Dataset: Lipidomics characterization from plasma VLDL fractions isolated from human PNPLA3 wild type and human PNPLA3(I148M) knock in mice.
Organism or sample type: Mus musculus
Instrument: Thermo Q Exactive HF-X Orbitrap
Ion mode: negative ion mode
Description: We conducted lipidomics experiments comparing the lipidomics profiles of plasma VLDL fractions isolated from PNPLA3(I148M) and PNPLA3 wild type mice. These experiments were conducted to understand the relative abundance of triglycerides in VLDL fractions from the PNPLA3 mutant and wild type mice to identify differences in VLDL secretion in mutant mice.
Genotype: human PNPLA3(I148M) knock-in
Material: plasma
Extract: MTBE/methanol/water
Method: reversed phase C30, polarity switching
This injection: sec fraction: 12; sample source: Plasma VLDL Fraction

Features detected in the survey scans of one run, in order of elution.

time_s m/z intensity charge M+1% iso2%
905 350.8676 1.1e5 - - -
905 624.8590 1.0e5 - - -
905 352.8539 9.5e4 - - -
905 371.9013 8.3e4 - - -
905 568.8926 8.0e4 - - -
905 203.0600 6.4e4 - - -
905 439.8887 5.6e4 - - -
905 208.0494 5.1e4 - - -
906 237.0755 1.0e5 - - -
906 840.9456 7.8e4 - - -
906 329.1584 6.4e4 - - -
906 616.8696 5.5e4 - - -
907 443.1510 9.7e4 - - -
908 245.9889 6.4e4 - - -
909 249.9638 1.5e5 - - -
909 701.5851 8.2e4 - - -
909 552.9428 7.8e4 - - -
909 540.8572 7.8e4 - - -
909 652.8284 7.1e4 - - -
910 482.9575 6.6e4 - - -
910 467.9482 5.6e4 - - -
911 248.7295 1.1e5 - - -
911 249.1167 1.0e5 - - -
911 355.0871 9.2e4 - - -
911 511.4733 7.1e4 - - -
912 290.1194 9.7e4 - - -
913 228.9053 1.1e5 - - -
913 640.8103 7.3e4 - - -
913 301.5277 6.4e4 - - -
913 1095.8536 6.3e4 - - -
914 325.1844 9.4e4 - - -
914 227.0281 5.9e4 - - -
915 312.9111 1.2e5 - - -
915 247.9833 9.8e4 - - -
915 259.9358 8.1e4 - - -
915 339.9048 6.3e4 - - -
915 500.9065 6.0e4 - - -
915 471.9434 5.8e4 - - -
915 701.5859 5.1e4 - - -
917 550.8800 1.1e5 - - -
917 231.0483 6.7e4 - - -
917 393.9439 5.2e4 - - -
917 495.4789 4.9e4 - - -
918 540.8583 7.6e4 - - -
918 770.9614 6.1e4 - - -
919 304.9143 8.7e4 - - -
919 814.6004 8.6e4 - - -
919 658.8194 6.8e4 - - -
920 484.9547 8.2e4 - - -
920 306.9193 7.7e4 - - -
920 369.1030 7.6e4 - - -
920 455.4110 5.9e4 - - -
920 280.0899 8.6e4 - - -
920 239.9027 7.4e4 - - -
920 203.0600 7.3e4 - - -
921 562.8740 7.1e4 - - -
922 300.0815 8.9e4 - - -
922 552.9426 8.1e4 - - -
922 582.8818 6.0e4 - - -
923 550.9445 6.7e4 - - -
923 218.0780 5.4e4 - - -
923 411.3852 5.1e4 - - -
924 224.9282 1.5e5 - - -
924 610.8422 7.7e4 - - -
924 358.0874 5.5e4 - - -
925 262.9896 8.8e4 - - -
926 249.9639 1.4e5 - - -
926 511.4735 7.9e4 - - -
926 514.9212 7.7e4 - - -
926 495.4790 6.5e4 - - -
926 209.1541 6.5e4 - - -
927 731.6221 7.8e4 - - -
928 248.7297 1.3e5 - - -
928 249.2139 9.2e4 - - -
928 425.4001 1.2e5 - - -
928 230.0413 7.6e4 - - -
929 290.1194 7.5e4 - - -
929 602.8530 5.7e4 - - -
931 209.9264 1.5e5 - - -
931 239.9029 1.1e5 - - -
932 224.9316 1.3e5 - - -
932 219.0983 8.4e4 - - -
932 216.1177 6.8e4 - - -
932 396.8912 4.4e4 - - -
933 756.9450 8.3e4 - - -
933 701.5841 7.2e4 - - -
933 770.9616 6.5e4 - - -
934 249.9638 1.3e5 - - -
934 640.8101 8.2e4 - - -
934 455.1513 7.0e4 - - -
934 203.0600 5.3e4 - - -
936 301.5256 5.9e4 - - -
938 642.8067 7.8e4 - - -
938 369.1030 7.7e4 - - -
938 455.4117 4.9e4 - - -
940 353.9546 9.5e4 - - -
940 709.6472 8.9e4 - - -
940 218.0780 5.6e4 - - -
941 560.8755 1.5e5 - - -
941 312.9111 8.3e4 - - -
943 249.0097 1.4e5 - - -
943 227.0281 7.3e4 - - -
943 743.5949 6.2e4 - - -
943 439.8892 5.8e4 - - -
944 278.1109 8.4e4 - - -
944 457.1667 5.8e4 - - -
944 396.8911 5.8e4 - - -
945 920.9518 6.3e4 - - -
945 248.9371 1.8e5 - - -
945 690.9548 7.7e4 - - -
945 393.9432 6.8e4 - - -
946 840.9465 1.0e5 - - -
946 208.0725 8.4e4 - - -
946 290.1195 8.2e4 - - -
946 362.9413 7.9e4 - - -
946 638.8136 6.2e4 - - -
947 685.5896 1.0e5 - - -
948 753.5772 1.0e5 - - -
948 372.1271 9.5e4 - - -
948 443.1510 8.3e4 - - -
948 582.8817 5.4e4 - - -
949 514.8935 1.4e5 - - -
949 304.9144 1.2e5 - - -
950 250.1600 9.6e4 - - -
950 228.9053 8.7e4 - - -
950 264.9342 7.1e4 - - -
950 466.9448 5.1e4 - - -
951 582.9088 7.3e4 - - -
951 652.8288 7.1e4 - - -
951 793.6296 4.7e4 - - -
952 358.0867 7.6e4 - - -
952 355.0873 7.4e4 - - -
952 306.9193 6.6e4 - - -
953 688.9579 9.0e4 - - -
953 610.8423 7.9e4 - - -
954 248.7292 1.1e5 - - -
955 396.8915 8.3e4 - - -
955 590.8980 7.5e4 - - -
955 259.9358 7.2e4 - - -
955 554.8739 1.0e5 - - -
955 568.8926 9.4e4 - - -
955 208.0725 7.9e4 - - -
955 540.8576 7.9e4 - - -
956 642.8075 6.6e4 - - -
957 656.8224 1.3e5 - - -
957 624.8596 1.2e5 - - -
957 238.0077 1.0e5 - - -
957 770.9608 9.2e4 - - -
957 287.0693 8.1e4 - - -
957 500.9065 7.8e4 - - -
957 484.9549 7.1e4 - - -
957 209.1541 6.9e4 - - -
957 253.1448 6.6e4 - - -
957 413.0902 5.6e4 - - -
958 369.1030 8.2e4 - - -
959 439.4159 1.5e5 - - -
959 232.9320 1.0e5 - - -
959 814.6016 7.3e4 - - -
960 495.4789 7.4e4 - - -
960 425.4004 6.3e4 - - -
961 640.8098 9.0e4 - - -
962 224.9259 1.5e5 - - -
962 262.9894 8.9e4 - - -
962 248.9278 7.7e4 - - -
962 249.0145 6.9e4 - - -
962 552.9418 6.8e4 - - -
962 247.9833 5.1e4 - - -
962 228.9052 1.5e5 - - -
962 249.1166 9.7e4 - - -
962 550.8805 9.2e4 - - -
962 301.1153 8.8e4 - - -
963 317.9654 1.0e5 - - -
963 225.8969 7.6e4 - - -
963 455.1514 7.2e4 - - -
964 550.9447 9.7e4 - - -
964 218.0780 9.3e4 - - -
964 317.0966 8.4e4 - - -
965 560.8760 1.4e5 - - -
965 235.9192 8.2e4 - - -
966 249.2142 9.1e4 - - -
966 357.1530 8.4e4 - - -
967 248.9367 1.6e5 - - -
967 582.8820 9.5e4 - - -
967 202.9178 8.8e4 - - -
967 719.5865 7.2e4 - - -
967 362.9413 7.1e4 - - -
968 237.0756 9.2e4 - - -
968 414.1246 8.8e4 - - -
968 346.9974 7.9e4 - - -
969 616.8701 7.7e4 - - -
970 216.1178 7.4e4 - - -
970 209.1542 7.2e4 - - -
970 219.0984 7.2e4 - - -
970 209.9262 4.4e4 - - -
970 231.0487 8.7e4 - - -
970 609.5582 8.5e4 - - -
970 247.9835 6.9e4 - - -
970 640.8103 5.5e4 - - -
971 677.5458 8.4e4 - - -
971 231.1101 8.1e4 - - -
971 396.8914 7.1e4 - - -
971 610.5617 5.8e4 - - -
971 539.5043 5.6e4 - - -
972 536.8638 9.6e4 - - -
972 840.9451 8.6e4 - - -
973 248.7293 1.1e5 - - -
973 288.9363 7.7e4 - - -
974 371.9017 1.1e5 - - -
974 306.9193 8.5e4 - - -
975 582.9090 8.0e4 - - -
976 228.9054 8.6e4 - - -
976 455.1520 5.2e4 - - -
977 482.9574 1.0e5 - - -
977 552.9423 6.7e4 - - -
977 212.9647 4.6e4 - - -
977 224.9286 1.5e5 - - -
977 399.9599 7.8e4 - - -
977 642.8076 6.7e4 - - -
978 538.9262 9.8e4 - - -
978 227.0280 6.9e4 - - -
979 262.9896 1.0e5 - - -
979 362.9414 8.6e4 - - -
979 610.8426 7.9e4 - - -
979 701.5850 7.9e4 - - -
980 709.6473 7.8e4 - - -
980 239.9028 6.9e4 - - -
980 731.6225 6.6e4 - - -
980 219.0983 6.1e4 - - -
981 1029.8727 7.9e4 - - -
981 413.0903 6.2e4 - - -
981 213.0990 4.2e4 - - -
982 550.8801 8.1e4 - - -
982 770.9607 7.2e4 - - -
982 472.9357 6.2e4 - - -
983 798.6071 1.2e5 - - -
983 357.1152 8.7e4 - - -
983 247.7948 8.6e4 - - -
984 243.0603 1.0e5 - - -
984 325.9562 8.1e4 - - -
984 266.9097 5.7e4 - - -
985 372.1270 8.6e4 - - -
985 208.0726 6.7e4 - - -
985 602.8539 5.9e4 - - -
987 468.4508 7.7e4 - - -
987 484.9545 7.6e4 - - -
987 425.4004 7.4e4 - - -
987 357.1527 7.4e4 - - -
987 920.9532 6.6e4 - - -
987 616.8701 6.3e4 - - -
987 719.5867 6.2e4 - - -
988 654.8255 1.3e5 - - -
988 278.1110 7.8e4 - - -
989 358.0866 7.5e4 - - -
989 329.1584 6.7e4 - - -
990 287.0694 8.5e4 - - -
990 228.9053 7.9e4 - - -
991 701.5844 1.1e5 - - -
991 552.9417 6.6e4 - - -
991 244.1065 5.9e4 - - -
992 232.9318 6.6e4 - - -
992 248.8302 1.1e5 - - -
993 500.9067 5.1e4 - - -
994 550.9448 7.2e4 - - -
994 209.1541 5.7e4 - - -
995 311.1689 1.2e5 - - -
995 425.4001 8.5e4 - - -
995 218.0781 8.4e4 - - -
995 582.8817 8.0e4 - - -
996 467.9481 7.6e4 - - -
996 523.5096 6.9e4 - - -
997 325.1844 9.7e4 - - -
998 814.6019 1.1e5 - - -
998 688.9577 9.0e4 - - -
998 358.8997 4.9e4 - - -
999 534.9305 6.5e4 - - -
999 239.9029 5.9e4 - - -
999 427.9717 5.3e4 - - -
1000 245.9889 7.9e4 - - -
1001 540.8577 8.7e4 - - -
1002 248.9370 1.6e5 - - -
1002 306.9193 6.5e4 - - -
1003 288.9363 9.4e4 - - -
1004 709.6471 8.3e4 - - -
1004 280.0899 8.0e4 - - -
1004 770.9610 7.9e4 - - -
1004 616.8705 7.3e4 - - -
1004 317.9654 5.7e4 - - -
1006 652.8289 8.3e4 - - -
1006 484.9548 6.5e4 - - -
1007 550.8804 8.8e4 - - -
1007 455.4113 7.8e4 - - -
1007 454.4349 6.5e4 - - -
1007 262.9896 7.4e4 - - -
1007 482.9580 6.9e4 - - -
1007 209.9262 6.6e4 - - -
1008 483.4426 1.2e5 - - -
1008 315.0819 8.7e4 - - -
1009 568.8927 1.1e5 - - -
1009 209.1542 7.1e4 - - -
1009 500.9065 6.2e4 - - -
1010 249.1185 9.5e4 - - -
1010 396.8912 6.8e4 - - -
1010 266.9103 5.6e4 - - -
1011 236.9300 1.6e5 - - -
1011 285.9091 1.0e5 - - -
1011 640.8104 5.3e4 - - -
1012 224.9220 1.3e5 - - -
1012 356.9012 1.2e5 - - -
1013 301.1152 1.0e5 - - -
1013 231.1102 7.3e4 - - -
1013 203.0600 4.9e4 - - -
1014 523.5097 6.0e4 - - -
1014 425.4004 7.3e4 - - -
1015 267.0680 1.3e5 - - -
1015 259.9358 8.7e4 - - -
1015 278.1110 8.3e4 - - -
1015 386.1298 7.1e4 - - -
1015 301.5254 6.4e4 - - -
1016 329.1584 1.0e5 - - -
1016 238.0077 8.0e4 - - -
1017 300.0816 8.9e4 - - -
1017 468.4508 7.4e4 - - -
1019 555.4981 1.0e5 - - -
1019 582.8824 9.3e4 - - -
1019 399.9600 8.9e4 - - -
1020 219.0982 8.6e4 - - -
1020 709.6470 8.4e4 - - -
1020 413.0907 8.4e4 - - -
1020 537.5257 7.6e4 - - -
1020 535.9357 7.2e4 - - -
1020 225.8969 6.8e4 - - -
1021 736.5860 8.3e4 - - -
1021 497.4581 6.7e4 - - -
1021 230.0975 5.5e4 - - -
1021 472.9146 5.5e4 - - -
1021 224.9254 1.4e5 - - -
1021 920.9509 8.0e4 - - -
1021 482.4666 7.3e4 - - -
1021 567.5370 7.1e4 - - -
1021 467.9486 6.1e4 - - -
1022 241.0948 7.4e4 - - -
1023 396.8913 8.1e4 - - -
1024 290.1194 1.6e5 - - -
1024 756.9448 9.4e4 - - -
1024 218.0780 9.2e4 - - -
1024 652.8279 9.1e4 - - -
1024 552.9427 7.8e4 - - -
1024 582.9088 6.5e4 - - -
1025 212.9106 1.9e5 - - -
1025 228.9054 8.9e4 - - -
1025 472.9359 6.6e4 - - -
1025 466.9446 6.4e4 - - -
1025 634.8820 4.9e4 - - -
1026 374.9071 7.1e4 - - -
1027 358.0867 7.7e4 - - -
1027 292.0903 7.2e4 - - -
1028 224.9206 1.4e5 - - -
1028 703.5924 1.2e5 - - -
1028 693.6516 9.7e4 - - -
1028 731.6213 9.7e4 - - -
1028 840.9466 8.5e4 - - -
1028 344.0910 7.4e4 - - -
1028 610.8424 5.5e4 - - -
1029 484.9547 7.1e4 - - -
1029 414.1246 7.2e4 - - -
1029 500.9068 6.0e4 - - -
1029 690.9552 5.9e4 - - -
1030 371.9014 1.0e5 - - -
1031 455.1516 9.0e4 - - -
1031 235.9192 7.8e4 - - -
1032 248.8269 1.0e5 - - -
1032 770.9614 8.5e4 - - -
1032 536.8637 7.6e4 - - -
1032 317.9655 7.3e4 - - -
1032 427.1562 7.3e4 - - -
1032 331.1123 5.1e4 - - -
1033 506.8968 1.3e5 - - -
1033 249.1165 1.0e5 - - -
1033 540.8579 8.6e4 - - -
1033 208.0725 8.2e4 - - -
1033 425.4004 6.0e4 - - -
1034 202.9178 1.0e5 - - -
1034 413.0906 8.9e4 - - -
1035 224.9243 1.1e5 - - -
1035 249.2141 8.1e4 - - -
1035 550.8799 7.8e4 - - -
1035 427.9712 6.5e4 - - -
1035 247.9828 5.6e4 - - -
1035 758.9426 5.5e4 - - -
1036 411.3851 8.9e4 - - -
1036 439.8891 7.2e4 - - -
1037 652.8289 9.7e4 - - -
1037 247.7946 8.6e4 - - -
1037 466.9448 6.4e4 - - -
1037 241.0949 5.9e4 - - -
1038 482.4662 6.1e4 - - -
1039 216.1178 9.0e4 - - -
1039 582.9085 8.0e4 - - -
1040 537.5257 9.0e4 - - -
1040 624.8600 8.2e4 - - -
